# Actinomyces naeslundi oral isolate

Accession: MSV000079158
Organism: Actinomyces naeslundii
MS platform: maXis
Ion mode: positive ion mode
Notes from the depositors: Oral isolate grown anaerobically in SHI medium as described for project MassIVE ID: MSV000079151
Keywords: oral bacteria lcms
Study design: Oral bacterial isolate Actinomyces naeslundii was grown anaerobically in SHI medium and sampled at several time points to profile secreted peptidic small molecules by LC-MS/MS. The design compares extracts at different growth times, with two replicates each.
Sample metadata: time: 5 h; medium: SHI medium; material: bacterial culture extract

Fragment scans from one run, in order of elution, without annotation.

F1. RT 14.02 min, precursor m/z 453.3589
{"mz_array": [132.988,170.998,182.969,185.896,216.919,218.920,243.945,256.219,300.967,315.000,315.862,366.006,386.984,393.219,413.267,415.317,417.315,450.334,451.039,451.352,451.415,453.354], "intensity_array": [7.7,7.2,8.8,7.5,7.1,6.8,4.4,4.4,5.9,8.1,5.2,4.3,5.2,6.7,5.5,3.7,6.8,3.5,3.5,5.5,3.7,100.0]}

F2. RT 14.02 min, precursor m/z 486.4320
{"mz_array": [129.982,158.962,200.956,216.920,217.100,226.951,227.953,240.958,265.966,293.873,309.983,336.930,352.894,353.917,383.325,439.361,440.330,443.308,444.335,447.340,447.369,486.426], "intensity_array": [8.3,9.0,15.7,10.6,8.1,23.2,14.4,7.7,12.1,9.8,8.3,11.7,11.1,10.0,11.1,7.7,13.6,7.9,16.7,8.1,9.8,100.0]}

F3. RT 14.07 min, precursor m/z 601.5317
{"mz_array": [107.966,169.108,200.958,216.923,226.953,238.223,264.183,270.971,362.936,387.160,396.877,432.335,463.358,464.914,476.186,543.339,557.514,571.504,599.389,599.427,599.526,601.527], "intensity_array": [11.4,13.6,16.1,11.0,24.6,11.6,14.1,11.0,13.0,11.2,11.6,11.4,14.8,14.1,11.9,12.5,11.2,12.3,12.1,12.5,11.9,100.0]}

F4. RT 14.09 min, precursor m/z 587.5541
{"mz_array": [132.990,135.004,151.130,158.962,171.978,177.054,184.890,226.963,244.975,256.910,256.961,265.965,311.196,312.965,328.931,354.893,382.892,398.254,508.538,584.640,584.857,587.548], "intensity_array": [8.1,7.8,6.8,8.7,9.5,7.8,8.7,8.5,8.8,7.5,9.8,9.9,7.0,6.8,7.1,8.2,8.5,8.5,6.8,8.0,7.5,100.0]}

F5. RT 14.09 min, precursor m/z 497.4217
{"mz_array": [90.975,106.084,135.000,158.963,184.885,216.924,226.950,234.048,243.949,294.940,362.926,381.803,428.215,428.339,430.901,430.936,455.356,489.819,494.566,495.334,495.400,497.416], "intensity_array": [7.0,7.3,6.4,14.3,6.0,5.4,63.4,6.1,6.4,6.2,5.5,5.8,6.8,5.8,6.7,5.2,6.8,5.7,5.1,5.1,17.0,100.0]}

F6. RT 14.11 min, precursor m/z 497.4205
{"mz_array": [130.992,150.126,151.127,158.962,174.950,215.125,217.103,226.951,294.940,318.868,362.931,458.227,459.333,477.077,478.456,494.269,494.317,494.557,495.336,495.394,495.567,497.415], "intensity_array": [2.3,3.1,2.9,10.1,2.4,2.5,2.8,14.2,2.1,2.4,3.1,2.1,4.4,2.5,2.6,2.3,2.5,3.3,1.9,7.3,3.5,100.0]}

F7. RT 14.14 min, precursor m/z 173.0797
{"mz_array": [130.062,130.961,132.064,135.102,144.084,148.984,150.985,158.095,158.972,159.093,160.103,160.968,164.137,173.078], "intensity_array": [6.6,6.8,7.7,10.6,7.0,6.7,5.5,5.5,4.8,7.3,7.5,5.8,5.6,100.0]}

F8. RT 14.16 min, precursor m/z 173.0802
{"mz_array": [48.931,119.056,130.957,135.103,144.077,148.977,150.980,156.968,159.095,160.096,160.967,173.079], "intensity_array": [9.6,5.3,3.9,7.9,8.7,14.6,6.1,4.9,10.2,13.0,5.4,100.0]}

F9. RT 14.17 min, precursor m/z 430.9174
{"mz_array": [150.133,158.965,159.970,163.152,165.126,197.970,209.125,226.950,227.960,254.288,284.055,294.945,411.359,413.287,428.421,429.330,429.373], "intensity_array": [10.4,41.1,6.2,5.4,8.6,8.8,5.4,100.0,10.0,5.4,8.6,9.1,8.3,8.8,6.0,7.6,7.6]}

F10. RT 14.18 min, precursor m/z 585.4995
{"mz_array": [150.133,158.968,176.983,200.955,226.953,243.937,244.972,247.176,249.101,255.935,256.913,266.172,267.173,303.149,305.183,315.017,386.197,401.884,448.936,519.070,583.379,585.497], "intensity_array": [9.4,7.3,9.1,8.9,15.3,8.7,6.7,33.1,6.9,7.0,6.5,41.1,13.0,7.0,7.7,7.5,6.5,7.0,6.9,7.3,6.7,100.0]}

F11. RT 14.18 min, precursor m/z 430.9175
{"mz_array": [121.104,158.964,165.087,226.951,227.945,228.952,229.190,235.200,250.186,294.943,362.921,393.293,429.330,429.382], "intensity_array": [9.1,9.9,8.3,100.0,7.3,9.1,7.3,11.7,8.3,8.9,4.8,10.7,8.2,6.4]}

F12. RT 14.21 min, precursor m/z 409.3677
{"mz_array": [105.072,135.005,137.009,173.075,175.147,202.983,206.895,242.927,255.207,264.277,270.980,271.964,272.986,283.243,284.246,326.256,340.184,343.227,407.351,409.367], "intensity_array": [5.4,7.8,9.5,6.7,5.0,5.3,6.8,5.3,5.9,9.2,4.9,7.7,5.2,7.3,9.1,4.0,4.5,4.0,8.9,100.0]}

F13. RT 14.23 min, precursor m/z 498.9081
{"mz_array": [90.980,135.006,151.132,158.961,226.951,227.952,228.952,260.942,294.932,362.914,365.957,376.958,388.850,429.323,432.360,440.250,461.334,469.289,495.389,496.532,497.003,497.353], "intensity_array": [12.8,6.7,8.3,9.8,100.0,6.9,15.5,7.2,10.5,18.8,8.3,7.0,7.4,9.3,11.2,7.4,14.6,9.1,7.0,10.2,9.8,10.2]}

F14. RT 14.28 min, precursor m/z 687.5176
{"mz_array": [135.001,150.140,151.137,152.139,223.129,226.953,319.213,369.892,404.918,415.008,467.412,481.206,496.546,540.878,619.527,619.577,620.531,620.570,621.528,655.426,684.395,685.443], "intensity_array": [39.0,18.3,19.0,17.1,14.2,15.9,15.7,22.2,19.8,18.8,14.7,15.9,14.2,15.4,100.0,19.8,25.5,15.2,21.2,13.7,14.2,27.5]}

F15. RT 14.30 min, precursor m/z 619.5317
{"mz_array": [148.950,188.013,226.960,227.086,259.010,260.953,287.956,290.936,371.978,393.971,396.885,413.974,414.955,455.979,475.995,477.990,537.186,540.013,541.012,558.016,617.454,619.523], "intensity_array": [21.9,28.1,24.8,20.8,24.1,26.3,21.5,22.3,22.3,51.1,20.8,33.6,23.4,43.4,35.8,30.7,22.6,75.2,25.5,35.8,35.8,100.0]}

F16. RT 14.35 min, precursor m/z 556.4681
{"mz_array": [201.961,216.918,217.024,226.949,265.965,284.904,286.905,286.964,311.275,316.314,352.896,354.892,362.921,400.186,401.924,470.345,487.443,490.969,522.481,553.636,553.836,554.553], "intensity_array": [56.7,48.5,52.6,54.7,56.7,62.9,48.5,74.2,52.6,54.7,73.2,100.0,55.7,60.8,50.5,58.8,57.7,47.4,49.5,83.5,68.0,49.5]}

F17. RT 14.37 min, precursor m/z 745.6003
{"mz_array": [123.114,135.005,150.124,155.107,197.979,200.952,226.951,265.962,416.286,472.914,475.965,489.364,580.288,608.491,619.522,620.534,675.621,702.870,709.369,741.692,743.571,745.594], "intensity_array": [11.8,9.5,15.8,9.5,10.4,13.2,9.7,10.9,9.3,11.2,10.0,20.7,9.7,12.0,12.1,15.5,11.6,10.0,24.4,10.4,11.4,100.0]}

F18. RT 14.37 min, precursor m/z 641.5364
{"mz_array": [135.000,226.955,281.156,285.150,303.894,317.225,323.194,336.919,340.202,340.353,359.223,369.886,404.910,415.211,462.189,466.916,488.868,508.973,638.690,639.387,639.621,641.533], "intensity_array": [9.3,10.1,10.6,9.3,9.6,8.6,8.6,9.6,12.1,9.4,16.6,10.1,8.9,8.1,8.8,7.8,8.4,11.1,8.1,14.7,10.8,100.0]}

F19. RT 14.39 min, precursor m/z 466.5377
{"mz_array": [129.987,158.967,195.038,197.976,217.103,218.916,242.287,260.953,265.965,270.985,272.808,272.874,328.933,362.179,396.913,427.017,446.384,464.299,464.374,464.404,466.532], "intensity_array": [15.8,6.5,8.1,4.7,6.6,8.1,6.8,7.8,7.5,7.1,6.9,7.7,4.3,6.0,8.1,5.9,5.2,5.0,5.6,6.0,100.0]}

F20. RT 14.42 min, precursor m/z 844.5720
{"mz_array": [135.006,135.103,150.128,151.132,158.962,200.961,202.992,208.142,208.182,218.922,226.954,242.924,265.962,270.967,420.896,497.837,525.402,532.836,689.486,692.844,801.034,844.562], "intensity_array": [6.5,5.4,100.0,14.2,13.1,5.9,6.7,6.6,6.6,5.4,6.7,9.4,7.0,5.9,7.8,6.4,5.7,5.5,8.2,6.9,5.8,10.1]}

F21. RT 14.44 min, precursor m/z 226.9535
{"mz_array": [99.102,113.020,114.091,117.977,143.958,150.128,152.115,158.962,161.972,162.972,165.064,166.066,167.178,168.173,183.162,184.087,184.207,185.107,185.214,208.180,210.117,211.139], "intensity_array": [50.0,35.4,40.9,39.1,32.7,55.5,47.3,100.0,40.0,42.7,46.3,47.3,50.9,52.7,61.8,34.5,41.8,56.3,69.1,62.7,30.0,46.3]}

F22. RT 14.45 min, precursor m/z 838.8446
{"mz_array": [107.966,135.001,158.965,190.919,217.109,226.952,227.954,270.981,285.153,311.934,325.068,362.924,479.893,545.442,549.396,563.531,566.892,634.874,702.868,768.825,835.669,836.671], "intensity_array": [18.9,16.7,22.8,12.1,10.9,100.0,12.5,10.5,13.2,11.1,10.3,20.6,11.3,11.3,10.5,10.5,28.0,15.4,20.8,10.7,10.5,11.7]}

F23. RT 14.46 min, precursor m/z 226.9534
{"mz_array": [75.011,96.063,97.106,101.095,128.142,142.160,143.962,155.164,158.964,166.162,167.178,169.080,174.117,181.051,184.095,184.206,186.110,199.098,204.023,210.128,212.121,224.946], "intensity_array": [48.2,37.5,58.0,60.7,88.3,43.7,42.8,43.7,100.0,48.2,50.9,52.7,48.2,39.3,40.2,34.8,33.9,35.7,45.5,83.9,42.8,76.7]}

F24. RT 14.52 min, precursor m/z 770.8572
{"mz_array": [90.973,135.003,151.129,156.110,158.963,167.977,225.938,226.950,228.122,270.964,319.167,362.929,430.914,435.224,489.354,498.900,566.888,601.515,634.864,701.662,702.876,767.589], "intensity_array": [14.7,14.0,14.5,20.6,28.2,19.5,15.2,100.0,15.5,17.8,15.2,30.2,42.4,15.2,26.9,43.1,18.5,17.3,15.2,19.5,20.6,19.8]}

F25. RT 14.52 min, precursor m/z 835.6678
{"mz_array": [146.977,158.966,226.950,227.958,329.261,362.920,420.883,422.882,430.908,451.220,498.894,566.890,634.879,650.597,652.601,653.598,766.581,767.600,776.586,777.592,833.640,835.669], "intensity_array": [16.3,40.0,100.0,22.3,15.8,20.8,15.0,16.1,18.1,14.3,19.9,24.5,26.6,14.1,18.8,23.7,15.6,17.9,17.6,23.2,14.3,23.0]}
